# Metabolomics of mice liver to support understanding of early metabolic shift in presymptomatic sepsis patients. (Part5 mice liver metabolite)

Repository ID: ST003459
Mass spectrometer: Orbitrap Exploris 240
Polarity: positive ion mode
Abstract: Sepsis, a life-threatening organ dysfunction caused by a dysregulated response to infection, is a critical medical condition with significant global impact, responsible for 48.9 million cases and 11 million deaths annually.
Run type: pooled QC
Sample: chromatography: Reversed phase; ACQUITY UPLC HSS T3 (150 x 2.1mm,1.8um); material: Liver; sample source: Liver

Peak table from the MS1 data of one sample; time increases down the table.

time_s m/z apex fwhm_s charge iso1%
69 193.082 2.0e5 3 - -
69 172.992 1.5e5 7 - -
70 175.144 1.0e6 3 - -
70 110.027 8.6e5 3 - -
70 189.980 5.5e5 3 - -
70 290.100 4.0e5 3 - -
70 248.160 3.9e5 5 - -
70 291.166 1.8e5 2 - -
70 219.153 1.8e5 5 - -
70 220.093 1.7e5 3 - -
70 92.016 1.7e5 3 - -
70 170.058 4.1e5 2 - -
70 102.055 2.4e5 2 - -
71 194.058 7.1e5 3 - -
71 101.071 5.3e5 4 - -
71 560.079 4.2e5 6 1 21
71 185.032 3.9e5 3 - -
71 247.001 3.0e5 3 - -
71 326.108 2.9e5 3 - -
71 290.087 2.2e5 3 - -
71 179.055 2.1e5 3 - -
71 308.098 1.6e5 3 - -
71 148.074 1.4e5 4 - -
72 74.060 1.3e6 4 - -
72 237.181 3.3e5 2 - -
72 169.058 3.1e5 3 - -
72 332.193 1.9e5 5 - -
72 115.039 1.4e5 4 - -
72 177.087 2.6e5 3 - -
72 247.058 2.0e5 3 - -
72 119.118 1.6e5 3 - -
72 210.134 1.6e5 3 - -
72 221.077 1.3e5 5 - -
73 153.092 8.4e5 3 - -
73 116.071 5.2e5 4 - -
73 257.125 4.7e5 4 - -
73 284.135 3.6e5 3 - -
73 132.066 3.5e5 3 - -
73 158.092 3.4e5 3 - -
73 204.098 3.3e5 4 - -
73 305.182 3.3e5 3 - -
73 176.116 2.6e5 3 - -
73 358.035 2.3e5 3 - -
73 247.985 2.2e5 3 - -
73 178.107 1.8e5 4 - -
73 191.066 1.7e5 3 - -
73 76.076 1.5e5 3 - -
73 282.155 1.4e5 3 - -
73 201.107 1.3e5 2 - -
73 106.086 1.3e5 5 - -
73 187.071 1.3e5 3 - -
73 206.102 1.2e5 3 - -
74 280.995 1.3e6 5 1 7
74 261.119 1.3e6 3 - -
74 276.155 1.2e6 3 1 9
74 127.039 8.0e5 4 - -
74 124.087 6.9e5 3 - -
74 162.076 6.9e5 3 - -
74 154.134 6.0e5 3 - -
74 97.028 5.5e5 4 - -
74 294.148 4.9e5 3 - -
74 407.076 4.3e5 3 - -
74 382.043 4.1e5 3 - -
74 250.122 3.1e5 5 - -
74 244.093 2.7e5 2 - -
74 355.032 2.7e5 3 - -
74 415.053 2.5e5 3 - -
74 243.109 2.0e5 3 - -
74 109.028 1.9e5 3 - -
74 140.143 1.6e5 3 - -
74 279.000 1.4e5 3 - -
74 294.003 1.2e5 3 - -
74 224.113 1.2e5 4 - -
74 284.053 1.2e5 5 - -
74 207.098 8.2e5 3 - -
74 217.082 6.5e5 3 - -
74 391.102 2.1e5 3 - -
74 69.034 1.9e5 7 - -
74 132.102 1.5e5 6 - -
74 451.030 1.3e5 3 - -
75 160.097 1.4e6 3 - -
75 175.058 7.2e5 2 - -
75 162.112 4.0e5 2 - -
75 99.044 1.5e5 5 - -
75 249.072 1.6e5 3 - -
75 90.091 1.3e5 5 - -
76 205.082 2.1e5 3 - -
76 289.162 1.7e5 4 - -
77 237.181 7.3e5 3 - -
77 156.042 2.8e5 4 - -
78 140.068 1.9e5 5 - -
78 166.053 8.2e5 3 - -
78 233.063 5.4e5 5 - -
78 159.076 3.6e5 4 - -
78 176.103 3.3e5 3 - -
78 73.969 3.2e5 15 - -
78 210.097 3.1e5 5 - -
78 363.235 3.0e5 2 - -
78 249.037 2.0e5 6 - -
78 360.150 1.9e5 3 - -
78 228.108 1.5e5 3 - -
79 168.087 8.2e5 3 - -
79 118.061 4.1e5 3 - -
79 262.103 3.3e5 4 - -
79 146.081 2.6e5 3 - -
79 189.016 1.8e5 3 - -
79 250.985 1.4e5 2 - -
80 120.102 1.4e6 7 - -
80 260.053 1.2e6 3 1 13
80 150.076 2.7e5 3 - -
80 133.050 2.0e5 3 - -
80 259.086 1.4e5 3 - -
80 186.076 1.2e6 3 1 11
80 222.097 9.1e5 3 - -
80 177.087 7.1e5 3 - -
80 184.073 5.4e5 5 - -
80 147.076 4.9e5 3 - -
80 138.055 4.2e5 3 - -
80 168.066 4.0e5 3 - -
80 69.045 3.5e5 4 - -
80 465.169 2.5e5 3 - -
80 127.058 1.4e5 3 - -
80 201.087 1.4e5 3 - -
81 90.055 3.6e5 3 - -
82 69.034 4.9e5 2 - -
82 170.092 4.5e5 2 - -
82 276.167 4.3e5 3 - -
82 370.074 3.5e5 3 - -
82 181.033 1.9e5 5 - -
82 303.178 1.9e5 2 - -
82 192.979 4.4e5 3 - -
82 115.037 2.8e5 3 - -
83 172.166 9.0e5 3 - -
83 69.137 8.5e5 3 - -
83 111.148 5.7e5 3 - -
83 73.969 4.1e5 12 - -
83 191.103 3.3e5 3 - -
83 88.076 3.2e5 11 - -
83 114.055 2.9e5 4 - -
83 288.248 1.8e5 3 - -
83 173.092 1.4e5 4 - -
83 68.130 1.2e5 3 - -
84 85.028 1.1e6 3 - -
84 163.110 9.7e5 3 - -
84 203.086 4.9e5 4 - -
84 279.191 2.3e5 3 - -
84 275.135 2.2e5 3 - -
84 188.176 6.3e5 3 - -
84 248.124 3.0e5 4 - -
84 263.087 2.4e5 2 - -
84 129.066 2.2e5 4 - -
84 245.077 1.7e5 3 - -
85 89.964 6.9e5 7 - -
85 69.045 5.5e5 31 - -
86 138.055 4.6e5 3 - -
86 235.092 3.5e5 4 - -
86 177.087 2.5e5 3 - -
86 180.087 1.4e5 2 - -
86 120.102 1.1e6 12 - -
86 304.161 8.7e5 3 - -
86 381.079 3.7e5 3 - -
86 76.076 3.1e5 3 - -
86 145.050 1.7e5 4 - -
87 325.113 1.1e6 3 1 15
87 365.105 8.9e5 3 1 21
87 278.128 4.3e5 2 - -
87 221.113 2.6e5 2 - -
87 205.082 2.1e5 3 - -
88 222.097 7.1e5 5 1 9
88 161.092 6.0e5 3 - -
88 144.066 5.9e5 5 - -
88 458.187 5.2e5 3 - -
88 210.089 1.6e5 3 - -
88 215.995 5.6e5 3 - -
88 98.060 1.8e5 3 - -
89 120.066 2.6e5 3 - -
89 175.071 1.2e5 3 - -
90 173.042 6.0e5 4 - -
90 168.087 3.2e5 4 - -
90 465.169 2.1e5 3 - -
90 586.195 1.8e5 5 - -
90 168.066 1.0e6 3 1 9
90 260.053 3.7e5 4 1 14
90 90.055 3.4e5 2 - -
91 176.128 7.8e5 4 - -
92 269.117 5.5e5 2 - -
92 89.964 5.2e5 7 - -
92 286.115 2.4e5 2 - -
92 192.123 2.0e5 3 - -
92 224.113 1.2e5 2 - -
93 147.076 9.6e5 3 - -
93 100.076 8.5e5 3 - -
93 87.044 8.2e5 2 - -
93 134.027 7.1e5 2 - -
93 162.956 6.3e5 3 - -
93 133.074 5.8e5 3 - -
93 134.084 5.3e5 3 - -
93 162.076 4.8e5 3 - -
93 119.090 4.0e5 3 - -
93 252.144 3.4e5 2 - -
93 102.055 3.3e5 3 - -
93 218.150 3.3e5 2 - -
93 252.163 3.2e5 2 - -
93 188.128 2.8e5 2 - -
93 97.028 2.5e5 3 - -
93 177.956 2.3e5 22 - -
93 163.940 2.2e5 3 - -
93 88.022 2.2e5 3 - -
93 187.071 2.0e5 4 - -
93 203.102 2.0e5 3 - -
93 186.112 1.9e5 3 - -
93 161.092 1.9e5 2 - -
93 333.188 1.8e5 2 - -
93 134.961 1.8e5 21 - -
93 227.114 1.7e5 2 - -
93 220.118 1.3e5 3 - -
93 87.055 1.3e5 2 - -
93 278.128 1.2e5 3 - -
93 191.103 9.8e5 3 - -
93 201.087 8.7e5 3 - -
93 249.108 7.4e5 2 - -
93 143.082 5.9e5 3 - -
93 157.061 5.7e5 3 - -
93 276.119 5.3e5 3 - -
93 218.113 3.9e5 3 - -
93 298.151 3.0e5 2 - -
93 148.060 2.6e5 3 - -
93 200.103 2.4e5 3 - -
93 132.082 2.4e5 3 - -
93 172.992 1.8e5 28 - -
93 119.959 1.6e5 30 - -
93 328.161 1.3e5 3 - -
94 255.145 7.0e5 3 1 12
94 210.061 5.7e5 3 - -
94 277.089 1.2e5 3 - -
95 215.016 1.5e5 3 - -
95 169.097 1.3e5 3 - -
95 73.969 3.0e5 3 - -
95 102.091 3.0e5 4 - -
95 237.090 1.7e5 4 - -
95 193.064 1.5e5 4 - -
96 132.102 5.5e5 4 - -
96 521.106 4.5e5 3 1 27
96 292.018 3.3e5 4 1 8
96 252.078 2.4e5 4 - -
96 302.026 1.4e5 3 - -
96 284.015 1.2e5 2 - -
97 277.103 6.0e5 4 1 9
97 259.092 4.7e5 3 1 15
97 171.076 1.6e5 4 - -
97 246.091 1.2e5 4 - -
98 144.066 1.3e6 3 1 7
98 84.044 3.4e5 12 1 5
98 116.107 1.9e5 4 - -
99 217.118 2.8e5 4 - -
99 175.108 1.6e5 4 - -
100 288.228 2.2e5 4 - -
101 188.115 1.5e5 3 - -
102 89.964 6.3e5 15 1 3
102 263.889 2.0e5 12 - -
102 260.172 1.3e5 4 - -
103 189.123 3.3e5 4 - -
103 248.113 3.4e5 4 1 9
103 248.160 2.1e5 3 - -
103 190.144 1.8e5 4 - -
103 95.060 1.4e5 4 - -
105 302.067 2.4e5 4 - -
105 204.147 2.2e5 4 - -
106 198.087 1.2e6 4 1 9
106 281.107 3.0e5 3 - -
106 84.044 2.5e5 6 - -
106 187.108 9.1e5 4 1 9
106 232.129 6.2e5 4 1 11
106 317.193 2.5e5 4 - -
106 147.076 1.6e5 4 - -
106 462.825 1.2e5 10 1 19
107 173.092 1.5e5 4 - -
108 72.081 1.1e6 3 - -
108 360.224 1.8e5 3 - -
108 375.709 1.2e5 2 - -
108 324.059 1.2e5 2 1 29
109 218.011 6.0e5 3 - -
109 253.130 4.4e5 3 - -
109 363.151 3.7e5 3 1 21
109 405.156 3.4e5 2 - -
109 289.084 3.0e5 2 - -
109 255.098 1.3e5 3 - -
110 389.104 3.4e5 2 - -
110 176.164 1.3e5 3 - -
111 177.087 9.7e5 3 - -
111 418.157 7.9e5 8 1 16
111 101.060 2.6e5 5 - -
112 144.048 9.7e5 2 - -
112 260.172 5.6e5 5 - -
112 104.071 5.1e5 3 - -
112 287.117 2.5e5 3 - -
112 347.204 1.9e5 2 - -
112 684.256 1.5e5 3 1 37
112 305.182 1.2e5 3 - -
113 222.112 1.1e6 7 1 14
113 289.187 2.4e5 3 - -
113 256.275 4.2e5 3 - -
113 180.069 2.8e5 2 1 10
113 255.145 2.2e5 3 - -
113 245.113 2.1e5 3 - -
113 140.143 2.0e5 3 - -
113 207.098 1.8e5 3 - -
113 383.105 1.6e5 2 - -
113 88.039 1.5e5 3 - -
113 244.111 1.5e5 3 - -
113 245.161 1.4e5 3 - -
114 246.156 1.1e6 3 - -
114 69.045 3.5e5 5 - -
114 167.091 2.7e5 20 1 10
114 267.137 1.7e5 3 - -
115 134.081 5.0e5 3 - -
115 241.130 1.8e5 3 - -
115 185.128 1.7e5 6 2 19
115 369.250 1.4e5 6 1 19
115 84.044 1.1e6 3 1 4
115 176.103 3.9e5 3 - -
115 262.001 1.5e5 3 - -
117 173.092 5.1e5 3 1 8
117 195.086 7.0e5 3 1 10
117 127.039 6.4e5 3 1 8
117 295.011 4.6e5 3 1 10
117 233.042 4.4e5 3 1 10
117 97.028 4.1e5 3 - -
117 246.181 3.1e5 3 - -
117 132.958 2.8e5 50 - -
117 276.155 1.7e5 3 - -
117 238.109 1.6e5 3 - -
117 69.034 1.6e5 3 - -
117 215.123 1.4e5 3 - -
117 109.028 1.2e5 3 - -
117 203.103 1.2e5 12 - -
118 333.213 2.9e5 3 1 17
118 146.118 1.2e5 18 - -
120 205.100 6.1e5 4 1 12
120 272.172 1.8e5 3 - -
120 130.086 6.3e5 3 1 7
120 212.103 1.9e5 4 - -
122 150.969 1.7e5 42 - -
123 189.087 8.7e5 4 1 10
123 418.157 7.5e5 14 1 18
123 172.060 4.9e5 4 1 9
123 130.050 3.8e5 4 1 8
124 144.066 9.2e5 4 1 8
124 166.086 2.9e5 4 - -
124 211.069 2.1e5 4 - -
124 102.055 1.4e5 4 - -
125 189.073 2.1e5 17 - -
125 303.203 1.2e5 4 - -
125 190.964 6.4e5 4 1 4
125 162.969 1.6e5 4 - -
125 144.958 1.4e5 4 - -
125 233.149 1.4e5 3 - -
126 233.113 1.0e6 4 1 10
126 308.899 1.7e5 6 1 11
127 89.964 6.2e5 12 - -
127 264.101 2.5e5 4 1 7
127 361.220 1.8e5 4 - -
128 101.060 9.9e5 4 1 4
128 114.091 2.5e5 19 - -
129 176.984 1.3e5 4 - -
130 189.123 3.7e5 4 1 10
130 230.113 2.2e5 4 1 10
133 246.156 3.1e5 4 1 9
133 457.169 1.4e5 5 1 19
134 141.959 1.3e5 5 - -
136 158.118 1.0e6 4 1 9
136 89.964 7.0e5 18 - -
137 186.112 1.2e5 4 - -
139 249.983 2.7e5 4 - -
139 102.055 1.8e5 4 - -
140 333.188 2.0e5 5 1 16
141 84.044 2.4e5 6 - -
144 274.187 6.0e5 4 1 11
144 237.090 2.1e5 4 1 10
145 260.160 2.6e5 4 1 11
145 113.060 1.8e5 98 - -
147 145.049 3.5e5 4 1 7
147 119.959 1.3e5 96 - -
147 141.066 3.2e5 4 1 6
147 73.969 3.2e5 10 - -
147 85.028 2.5e5 5 - -
147 84.044 2.5e5 3 - -
148 308.091 1.0e6 4 1 13
148 161.092 7.4e5 4 1 8
148 260.197 5.7e5 4 1 12
149 90.055 1.9e5 4 - -
149 74.096 2.4e5 29 - -
149 113.035 1.4e5 4 - -
152 276.167 5.1e5 4 1 10
153 114.091 2.4e5 12 - -
155 191.103 2.1e5 4 1 10
155 218.113 5.7e5 5 1 11
155 200.103 5.5e5 4 1 9
155 201.087 4.6e5 4 1 10
157 229.975 1.4e5 4 - -
